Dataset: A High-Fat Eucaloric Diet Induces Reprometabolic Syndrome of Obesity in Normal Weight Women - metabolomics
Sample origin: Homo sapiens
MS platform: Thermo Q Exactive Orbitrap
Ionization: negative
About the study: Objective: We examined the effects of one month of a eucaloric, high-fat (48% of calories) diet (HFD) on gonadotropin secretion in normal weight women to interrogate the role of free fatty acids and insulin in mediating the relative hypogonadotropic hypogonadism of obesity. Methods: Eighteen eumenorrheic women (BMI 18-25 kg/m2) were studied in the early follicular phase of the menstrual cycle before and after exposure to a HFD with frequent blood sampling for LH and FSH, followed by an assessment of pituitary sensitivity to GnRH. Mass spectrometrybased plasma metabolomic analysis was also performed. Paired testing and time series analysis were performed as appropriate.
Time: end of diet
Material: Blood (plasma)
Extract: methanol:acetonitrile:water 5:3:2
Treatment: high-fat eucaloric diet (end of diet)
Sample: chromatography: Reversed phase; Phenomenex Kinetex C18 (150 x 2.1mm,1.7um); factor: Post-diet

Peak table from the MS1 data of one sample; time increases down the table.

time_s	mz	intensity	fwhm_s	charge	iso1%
185	688.582	1.2e5	12	-	-
185	389.331	1.2e5	7	-	-
185	828.572	1.0e5	8	-	-
185	657.336	9.6e4	19	-	-
186	611.384	4.5e5	18	-	-
186	146.965	6.2e4	1	-	-
186	597.369	3.0e5	13	-	-
186	671.352	1.7e5	13	1	50
186	804.575	9.8e4	8	-	-
186	94.979	9.4e4	21	-	-
186	119.932	5.1e4	2	-	-
187	885.551	3.2e5	21	-	-
187	702.598	1.8e5	11	-	-
187	493.390	1.6e5	7	-	-
187	803.565	1.1e5	10	-	-
187	248.080	9.2e4	4	-	-
187	702.543	6.9e4	3	-	-
188	124.014	3.8e5	2	-	-
188	851.565	1.4e5	11	-	-
188	129.045	1.2e5	38	-	-
188	332.138	1.1e5	18	-	-
188	468.289	9.8e4	16	-	-
188	284.127	8.3e4	9	-	-
188	137.082	5.9e4	2	-	-
188	106.036	3.0e5	7	-	-
188	135.944	2.9e5	19	-	-
188	551.363	1.6e5	7	-	-
188	236.094	9.9e4	23	-	-
188	617.483	9.5e4	7	-	-
188	117.027	9.4e4	6	-	-
188	137.071	9.0e4	36	-	-
188	677.450	8.9e4	7	-	-
188	239.069	8.5e4	3	-	-
188	215.094	7.6e4	11	-	-
188	474.388	7.5e4	11	-	-
188	701.595	3.3e5	17	-	-
188	599.545	2.0e5	3	1	55
188	579.358	2.0e5	15	1	57
188	539.433	1.6e5	3	-	-
188	117.932	7.9e4	3	-	-
188	351.203	6.0e4	4	-	-
189	142.040	4.2e5	7	-	-
189	156.056	4.1e5	7	-	-
189	216.089	3.4e5	40	-	-
189	243.100	2.8e5	13	-	-
189	133.059	2.4e5	8	-	-
189	215.105	2.4e5	13	-	-
189	228.089	2.3e5	8	-	-
189	278.116	2.3e5	8	-	-
189	160.070	2.2e5	7	-	-
189	241.084	2.0e5	40	-	-
189	148.070	1.8e5	39	-	-
189	189.089	1.8e5	7	-	-
189	218.104	1.8e5	8	-	-
189	197.083	1.7e5	20	-	-
189	226.110	1.7e5	7	-	-
189	291.112	1.6e5	7	-	-
189	217.084	1.6e5	7	-	-
189	253.104	1.5e5	12	-	-
189	257.116	1.4e5	7	-	-
189	242.105	1.4e5	21	-	-
189	203.057	1.3e5	8	-	-
189	267.112	1.3e5	8	-	-
189	317.127	1.1e5	34	-	-
189	246.100	1.0e5	32	-	-
189	206.068	9.7e4	8	-	-
189	190.109	8.1e4	13	-	-
189	101.034	7.5e4	7	-	-
189	612.387	2.1e5	15	-	-
189	491.375	1.4e5	2	-	-
189	229.121	1.2e5	13	-	-
189	365.219	1.1e5	13	-	-
189	765.557	6.4e4	3	-	-
190	178.061	2.6e5	43	-	-
190	277.096	1.1e5	8	-	-
190	93.019	7.0e4	9	-	-
190	187.062	4.3e5	8	-	-
190	201.089	4.3e5	39	-	-
190	162.078	4.3e5	40	-	-
190	266.116	4.1e5	7	-	-
190	119.035	3.7e5	3	-	-
190	264.101	3.7e5	5	-	-
190	121.039	3.6e5	40	-	-
190	240.100	3.4e5	7	-	-
190	204.089	3.3e5	32	-	-
190	133.040	3.3e5	40	-	-
190	160.051	3.1e5	40	-	-
190	251.105	2.9e5	12	-	-
190	425.364	2.7e5	3	1	26
190	224.094	2.5e5	14	-	-
190	149.082	2.5e5	12	-	-
190	191.093	2.4e5	34	-	-
190	293.127	2.3e5	8	-	-
190	254.116	2.3e5	13	-	-
190	201.078	2.2e5	40	-	-
190	253.121	2.0e5	7	-	-
190	280.132	2.0e5	7	-	-
190	214.109	1.9e5	32	-	-
190	305.127	1.9e5	7	-	-
190	117.045	1.8e5	7	-	-
